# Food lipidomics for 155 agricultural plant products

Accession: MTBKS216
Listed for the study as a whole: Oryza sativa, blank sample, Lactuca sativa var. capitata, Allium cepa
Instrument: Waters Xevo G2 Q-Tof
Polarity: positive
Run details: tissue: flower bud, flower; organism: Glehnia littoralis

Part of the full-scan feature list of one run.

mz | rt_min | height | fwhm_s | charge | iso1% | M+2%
1395.310 | 12.39 | 4.6e2 | 3 | - | - | -
392.281 | 12.40 | 8.3e2 | 1 | - | - | -
279.160 | 12.40 | 5.1e2 | 2 | - | - | -
156.139 | 12.40 | 2.9e2 | 2 | - | - | -
149.927 | 12.40 | 1.0e3 | 3 | - | - | -
900.796 | 12.40 | 5.6e2 | 4 | - | - | -
338.343 | 12.40 | 3.7e2 | 2 | - | - | -
217.052 | 12.40 | 3.3e2 | 4 | - | - | -
129.102 | 12.41 | 8.8e2 | 2 | - | - | -
690.495 | 12.41 | 8.5e2 | 2 | - | - | -
167.027 | 12.41 | 5.5e2 | 3 | - | - | -
714.510 | 12.41 | 5.2e2 | 1 | - | - | -
156.108 | 12.41 | 3.5e2 | 2 | - | - | -
183.146 | 12.42 | 5.4e2 | 3 | - | - | -
1395.339 | 12.42 | 4.0e2 | 2 | - | - | -
118.090 | 12.42 | 2.9e2 | 2 | - | - | -
1396.370 | 12.43 | 3.8e2 | 2 | - | - | -
1515.425 | 12.43 | 3.4e2 | 2 | - | - | -
209.078 | 12.43 | 3.2e2 | 2 | - | - | -
691.499 | 12.43 | 2.9e2 | 2 | - | - | -
871.577 | 12.43 | 3.4e2 | 2 | - | - | -
207.160 | 12.43 | 3.0e2 | 3 | - | - | -
719.479 | 12.43 | 2.6e2 | 2 | - | - | -
114.091 | 12.44 | 6.3e2 | 1 | - | - | -
717.526 | 12.44 | 5.5e2 | 1 | - | - | -
718.531 | 12.44 | 5.2e2 | 3 | - | - | -
1396.310 | 12.44 | 3.9e2 | 1 | - | - | -
155.122 | 12.44 | 2.8e2 | 2 | - | - | -
714.502 | 12.45 | 5.2e2 | 4 | - | - | -
338.338 | 12.45 | 3.0e2 | 3 | - | - | -
903.815 | 12.45 | 3.0e2 | 3 | - | - | -
279.154 | 12.45 | 3.6e2 | 2 | - | - | -
716.540 | 12.45 | 3.3e2 | 4 | - | - | -
872.736 | 12.45 | 2.8e2 | 2 | - | - | -
692.503 | 12.45 | 2.6e2 | 2 | - | - | -
695.455 | 12.46 | 3.0e2 | 10 | - | - | -
317.206 | 12.46 | 2.5e2 | 2 | - | - | -
900.808 | 12.46 | 5.2e2 | 1 | - | - | -
139.120 | 12.46 | 2.6e2 | 3 | - | - | -
690.509 | 12.47 | 6.8e2 | 3 | - | - | -
